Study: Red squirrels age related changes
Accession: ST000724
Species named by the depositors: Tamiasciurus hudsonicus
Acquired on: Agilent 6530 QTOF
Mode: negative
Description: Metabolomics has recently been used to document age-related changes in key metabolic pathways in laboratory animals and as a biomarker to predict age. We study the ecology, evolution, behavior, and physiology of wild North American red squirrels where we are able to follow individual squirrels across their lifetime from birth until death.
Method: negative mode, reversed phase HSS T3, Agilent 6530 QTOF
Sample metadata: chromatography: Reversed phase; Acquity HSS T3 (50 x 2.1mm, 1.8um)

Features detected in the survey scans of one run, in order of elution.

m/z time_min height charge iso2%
428.187 23.69 1.5e3 - -
387.327 23.70 2.2e3 1 -
207.923 23.70 1.5e3 - -
348.944 23.70 1.4e3 - -
481.325 23.71 2.2e3 1 51
652.461 23.71 1.7e3 - -
180.973 23.72 1.9e3 - -
723.502 23.72 1.8e3 - -
597.446 23.72 1.7e3 - -
569.475 23.72 1.7e3 1 -
872.601 23.72 1.0e4 1 16
531.442 23.72 3.1e3 1 -
940.584 23.72 2.1e3 1 -
337.310 23.73 6.1e3 1 -
173.958 23.73 3.0e3 - -
704.433 23.73 2.7e3 1 -
863.567 23.73 2.4e3 1 -
702.423 23.73 2.4e3 - -
510.267 23.73 2.3e3 - -
658.388 23.73 1.5e3 - -
949.513 23.74 2.2e3 1 -
762.570 23.74 2.0e3 1 -
752.539 23.74 1.7e3 1 -
875.510 23.75 3.2e3 1 -
730.546 23.75 3.1e3 1 19
599.464 23.75 1.5e3 - -
881.526 23.76 7.5e3 1 22
803.510 23.76 5.3e3 1 45
742.540 23.76 4.4e3 1 -
782.536 23.76 4.2e3 1 24
657.497 23.76 3.9e3 1 -
831.498 23.76 2.9e3 1 -
685.523 23.76 2.0e3 1 -
943.499 23.77 1.8e3 1 -
893.483 23.77 1.4e3 - -
660.401 23.77 1.4e3 - -
701.500 23.77 4.5e3 1 -
860.606 23.78 1.1e4 - -
861.591 23.78 6.4e3 - -
862.577 23.78 3.1e3 - -
351.326 23.78 1.7e3 - -
974.603 23.79 7.2e3 1 21
790.539 23.79 4.1e3 1 -
818.553 23.80 5.1e3 1 16
964.578 23.80 1.6e3 1 -
766.544 23.81 5.1e3 1 22
621.436 23.81 4.5e3 1 -
765.574 23.81 3.4e3 - -
684.406 23.82 1.1e4 1 18
579.443 23.82 7.0e3 1 -
698.386 23.82 4.0e3 1 29
611.407 23.82 2.6e3 - -
595.479 23.82 1.5e3 1 -
750.529 23.82 1.1e4 1 41
748.521 23.82 4.2e3 1 -
647.433 23.82 1.9e3 - -
828.548 23.82 1.7e3 1 -
595.488 23.82 1.5e3 1 -
595.290 23.83 6.3e3 - -
721.549 23.83 4.7e3 1 -
620.294 23.83 4.1e3 1 -
714.551 23.83 2.8e3 1 -
659.386 23.83 2.6e3 1 -
862.554 23.83 2.6e3 - -
691.471 23.83 2.5e3 - -
939.570 23.83 1.8e3 - -
894.582 23.83 1.6e3 - -
736.544 23.85 2.4e3 - -
822.530 23.86 4.3e3 1 -
791.515 23.86 4.1e3 - -
863.536 23.86 2.2e3 1 -
596.294 23.86 2.0e3 1 -
677.494 23.86 1.7e3 1 -
763.559 23.87 6.5e3 1 -
869.527 23.87 5.0e3 - -
937.512 23.87 2.2e3 - -
859.503 23.87 2.0e3 - -
439.379 23.87 4.2e3 1 -
363.327 23.88 2.3e3 - -
831.539 23.88 1.5e3 - -
771.566 23.89 8.7e3 1 14
839.551 23.89 2.3e3 1 -
446.377 23.90 9.9e3 1 8
679.515 23.91 1.1e4 1 14
144.923 23.91 1.0e4 - -
446.376 23.91 8.5e3 1 9
119.908 23.91 4.2e3 1 34
134.892 23.91 3.7e3 - -
165.894 23.91 1.9e3 - -
173.925 23.92 4.8e3 - -
327.184 23.92 3.9e3 - -
866.515 23.92 3.8e3 1 -
529.425 23.92 2.5e3 1 -
870.581 23.92 2.3e3 - -
788.502 23.92 2.2e3 1 -
934.503 23.92 1.6e3 1 -
153.868 23.92 1.6e3 - -
163.898 23.92 4.8e3 - -
790.521 23.92 1.7e3 - -
544.450 23.95 8.6e3 1 41
554.480 23.95 6.3e3 - -
766.518 23.95 4.3e3 - -
978.489 23.95 1.5e3 - -
842.518 23.96 9.0e3 1 18
764.504 23.96 7.2e3 1 -
812.550 23.96 6.5e3 1 29
910.507 23.96 3.5e3 1 -
765.503 23.96 2.9e3 - -
698.556 23.96 1.9e3 - -
830.510 23.97 6.3e3 1 54
248.961 23.97 3.6e3 - -
377.342 23.97 1.9e3 - -
916.536 23.97 1.6e3 1 -
348.953 23.97 1.5e3 - -
848.546 23.98 4.8e3 1 25
136.892 23.98 3.5e3 - -
481.329 23.98 2.6e3 - -
207.924 23.98 2.4e3 - -
162.838 23.98 1.6e3 - -
759.565 23.99 5.6e3 1 -
479.284 23.99 2.2e3 1 -
393.171 23.99 1.8e3 1 -
693.486 24.00 2.4e3 1 48
492.362 24.00 2.2e3 - -
827.553 24.00 2.1e3 - -
145.926 24.00 1.6e3 - -
555.444 24.01 2.6e3 1 -
242.943 24.01 1.6e3 - -
160.842 24.01 1.5e3 - -
559.473 24.02 7.8e3 1 9
892.533 24.02 5.8e3 1 18
814.519 24.02 3.9e3 - -
960.520 24.02 2.4e3 1 27
165.896 24.02 1.8e3 - -
882.510 24.02 1.7e3 - -
817.531 24.02 1.4e3 - -
173.958 24.03 4.2e3 - -
362.945 24.03 3.4e3 - -
686.420 24.03 3.0e3 1 -
203.972 24.03 2.4e3 1 -
348.946 24.03 1.8e3 - -
383.351 24.03 1.7e3 - -
868.533 24.04 7.5e3 1 18
231.931 24.04 2.9e3 - -
936.522 24.04 2.1e3 - -
638.478 24.04 1.8e3 1 -
790.520 24.05 5.9e3 1 51
883.539 24.05 4.9e3 1 -
873.511 24.05 2.1e3 - -
951.522 24.05 1.8e3 1 -
874.544 24.05 1.6e3 - -
805.528 24.06 4.7e3 1 43
570.465 24.06 3.6e3 1 33
877.527 24.06 2.4e3 1 20
703.515 24.07 5.0e3 1 -
729.531 24.07 1.8e3 - -
663.396 24.07 2.0e3 - -
834.519 24.07 2.0e3 1 -
820.566 24.07 1.7e3 1 -
687.545 24.09 3.2e3 1 -
770.578 24.10 2.2e3 1 -
661.396 24.11 4.4e3 1 -
770.574 24.11 2.3e3 1 -
736.496 24.12 4.7e3 - -
659.386 24.12 2.2e3 1 -
786.511 24.12 2.1e3 1 -
814.523 24.13 5.1e3 - -
892.532 24.13 4.6e3 1 -
874.560 24.13 3.2e3 1 22
712.493 24.13 2.1e3 1 37
705.533 24.13 2.1e3 1 19
807.528 24.13 1.6e3 - -
746.576 24.14 2.2e3 - -
353.343 24.15 6.9e3 1 -
812.547 24.15 6.0e3 1 -
790.525 24.15 5.4e3 1 51
421.325 24.15 3.4e3 1 -
868.533 24.16 5.5e3 1 20
600.521 24.16 3.5e3 1 12
526.297 24.16 2.8e3 1 20
936.514 24.16 1.9e3 1 29
918.547 24.17 7.6e3 1 18
840.532 24.17 6.0e3 1 56
762.509 24.17 3.6e3 - -
986.534 24.17 2.1e3 1 -
908.520 24.17 1.6e3 - -
218.954 24.17 2.6e3 - -
788.976 24.18 9.1e3 - -
598.506 24.18 3.5e3 1 -
778.518 24.18 1.8e3 1 -
491.360 24.19 8.4e3 1 16
856.535 24.19 2.4e3 - -
568.495 24.20 7.5e3 1 10
339.327 24.20 4.9e3 1 -
512.282 24.20 2.0e3 - -
407.315 24.20 1.9e3 1 -
581.463 24.20 1.8e3 - -
468.255 24.20 1.6e3 - -
391.354 24.20 1.5e3 - -
134.866 24.21 2.4e3 - -
962.535 24.22 3.2e3 - -
956.517 24.22 1.6e3 1 -
738.511 24.22 8.7e3 1 -
886.546 24.22 3.6e3 1 -
685.527 24.22 1.9e3 1 -
327.185 24.24 2.1e3 - -
859.527 24.24 2.0e3 1 -
606.509 24.24 1.7e3 1 -
963.538 24.24 1.6e3 - -
909.555 24.25 3.7e3 1 25
831.543 24.25 2.7e3 1 -
903.539 24.25 1.6e3 - -
789.979 24.26 1.9e3 - -
134.890 24.26 1.9e3 - -
144.923 24.27 6.9e3 1 -
203.972 24.27 2.1e3 - -
348.951 24.27 1.8e3 - -
365.342 24.27 7.5e3 1 4
538.297 24.27 2.9e3 1 -
163.898 24.27 2.7e3 - -
838.560 24.27 2.3e3 1 -
119.908 24.27 2.0e3 - -
494.273 24.27 1.5e3 - -
834.513 24.28 3.5e3 1 48
362.945 24.28 3.1e3 - -
231.932 24.28 2.6e3 - -
433.330 24.28 1.7e3 1 -
906.514 24.28 1.6e3 1 -
862.530 24.28 1.5e3 - -
912.523 24.29 3.6e3 1 22
788.573 24.29 1.5e3 - -
817.563 24.30 4.6e3 - -
739.546 24.30 4.2e3 1 46
818.556 24.30 3.0e3 - -
681.530 24.30 2.7e3 1 18
173.957 24.31 4.3e3 - -
814.559 24.31 3.4e3 - -
980.511 24.31 1.8e3 1 -
688.489 24.31 1.6e3 1 -
986.534 24.32 2.6e3 1 -
132.868 24.32 2.3e3 - -
908.519 24.32 2.2e3 - -
579.442 24.32 1.9e3 1 -
611.525 24.32 2.2e3 1 -
379.358 24.32 1.9e3 - -
936.509 24.33 1.4e3 - -
134.868 24.34 2.2e3 - -
876.573 24.34 1.8e3 1 34
799.595 24.35 1.5e3 - -
761.581 24.36 1.0e4 - -
830.502 24.36 3.5e3 1 19
698.912 24.36 1.7e3 1 -
962.535 24.37 1.8e3 1 -
884.529 24.37 1.6e3 - -
770.515 24.38 3.9e3 1 20
912.507 24.39 1.8e3 1 -
660.389 24.39 1.5e3 - -
661.393 24.40 2.9e3 - -
663.408 24.41 2.2e3 1 -
696.495 24.42 3.0e3 1 -
659.384 24.42 2.8e3 - -
708.498 24.42 2.7e3 1 -
637.540 24.42 1.7e3 1 -
557.458 24.43 9.1e3 1 -
561.488 24.43 4.5e3 1 10
367.357 24.45 1.6e3 - -
888.519 24.48 1.9e3 1 26
772.593 24.48 5.3e3 1 19
834.528 24.48 1.9e3 - -
862.442 24.48 1.6e3 1 -
782.504 24.48 1.4e3 - -
876.577 24.50 3.3e3 1 -
722.656 24.50 1.7e3 1 -
862.540 24.51 1.7e3 - -
860.526 24.51 1.7e3 - -
842.548 24.54 1.0e4 1 47
920.564 24.54 9.8e3 1 17
938.530 24.54 2.2e3 1 -
217.952 24.55 1.1e4 1 -
173.926 24.55 7.6e3 - -
173.958 24.55 4.2e3 - -
988.548 24.55 1.6e3 1 -
231.932 24.56 2.4e3 - -
203.973 24.56 1.8e3 - -
362.947 24.56 1.7e3 1 -
790.556 24.57 7.9e3 - -
147.927 24.58 1.4e3 - -
129.936 24.59 6.7e3 - -
203.971 24.59 1.5e3 - -
834.558 24.61 4.6e3 1 -
964.551 24.62 2.4e3 1 26
134.866 24.62 2.4e3 - -
808.513 24.62 1.7e3 - -
958.534 24.62 1.6e3 1 -
558.302 24.62 1.6e3 1 -
814.510 24.67 8.9e3 1 -
653.303 24.67 4.7e3 1 -
894.447 24.67 3.9e3 1 -
473.400 24.67 3.1e3 1 -
914.520 24.67 2.5e3 1 -
798.606 24.68 1.0e4 1 -
393.373 24.68 9.9e3 1 -
663.410 24.68 8.1e3 1 39
661.398 24.68 5.9e3 1 -
146.926 24.68 5.9e3 - -
738.512 24.68 5.4e3 1 -
598.497 24.68 5.4e3 1 41
659.388 24.68 3.4e3 1 -
541.305 24.68 3.4e3 - -
102.936 24.68 3.3e3 - -
557.455 24.68 3.0e3 1 -
422.230 24.68 2.7e3 - -
495.318 24.68 2.5e3 - -
488.281 24.68 2.4e3 - -
583.472 24.68 2.1e3 - -
607.456 24.68 2.1e3 - -
391.289 24.68 2.1e3 1 -
194.925 24.68 2.0e3 - -
672.498 24.68 1.8e3 - -
660.493 24.68 1.8e3 - -
431.193 24.68 1.8e3 - -
581.458 24.68 1.6e3 - -
393.374 24.68 1.0e4 1 -
192.929 24.68 5.2e3 - -
461.361 24.68 4.6e3 1 -
714.513 24.68 4.3e3 - -
808.519 24.68 3.9e3 1 -
283.263 24.68 3.8e3 - -
657.473 24.68 3.6e3 1 -
562.296 24.68 3.1e3 1 -
148.928 24.68 2.8e3 - -
793.548 24.68 2.5e3 - -
797.553 24.68 2.5e3 - -
788.537 24.68 2.4e3 - -
281.248 24.68 2.4e3 - -
639.415 24.68 2.4e3 1 48
715.533 24.68 2.3e3 - -
710.514 24.68 2.3e3 1 47
763.540 24.68 2.3e3 - -
794.562 24.68 2.3e3 1 69
190.928 24.68 2.2e3 - -
889.704 24.68 2.2e3 - -
782.549 24.68 2.1e3 1 69
323.220 24.68 2.1e3 - -
279.232 24.68 1.9e3 - -
751.542 24.68 1.8e3 - -
916.621 24.68 1.8e3 - -
531.272 24.68 1.8e3 - -
117.929 24.68 1.6e3 - -
911.570 24.68 1.5e3 1 -
939.719 24.68 1.5e3 1 -
455.268 24.68 1.5e3 - -
861.551 24.69 1.1e4 1 -
465.304 24.69 1.0e4 1 10
728.527 24.69 9.5e3 1 24
277.145 24.69 6.7e3 1 -
800.548 24.69 6.6e3 1 -
571.290 24.69 5.9e3 1 -
931.722 24.69 4.8e3 1 29
255.233 24.69 4.5e3 - -
756.554 24.69 4.5e3 1 35
843.570 24.69 4.4e3 1 -
762.527 24.69 3.7e3 - -
760.540 24.69 3.6e3 1 -
145.925 24.69 2.9e3 - -
179.056 24.69 2.8e3 - -
781.556 24.69 2.5e3 - -
621.306 24.69 2.4e3 1 -
351.251 24.69 2.2e3 - -
771.538 24.69 2.2e3 - -
691.534 24.69 2.1e3 1 34
716.533 24.69 2.1e3 - -
889.564 24.69 2.1e3 - -
674.511 24.69 2.0e3 - -
913.707 24.69 1.7e3 1 -
485.273 24.70 1.1e4 - -
832.523 24.70 6.7e3 - -
486.277 24.70 6.3e3 1 -
878.584 24.70 6.1e3 1 -
842.553 24.70 5.6e3 - -
596.523 24.70 3.1e3 - -
759.556 24.70 2.8e3 - -
337.205 24.70 2.5e3 - -
804.557 24.70 2.3e3 - -
411.242 24.70 2.0e3 - -
343.995 24.70 1.8e3 - -
221.945 24.70 1.6e3 - -
724.873 24.71 9.9e3 - -
518.289 24.71 4.8e3 1 -
483.274 24.71 2.8e3 1 -
132.935 24.71 2.6e3 - -
303.231 24.71 2.1e3 - -
530.274 24.71 1.9e3 - -
421.227 24.72 1.1e4 - -
768.551 24.72 6.1e3 1 -
754.538 24.72 5.5e3 1 -
542.290 24.72 5.3e3 - -
559.472 24.72 4.5e3 1 -
561.488 24.72 3.8e3 1 -
504.256 24.72 3.7e3 - -
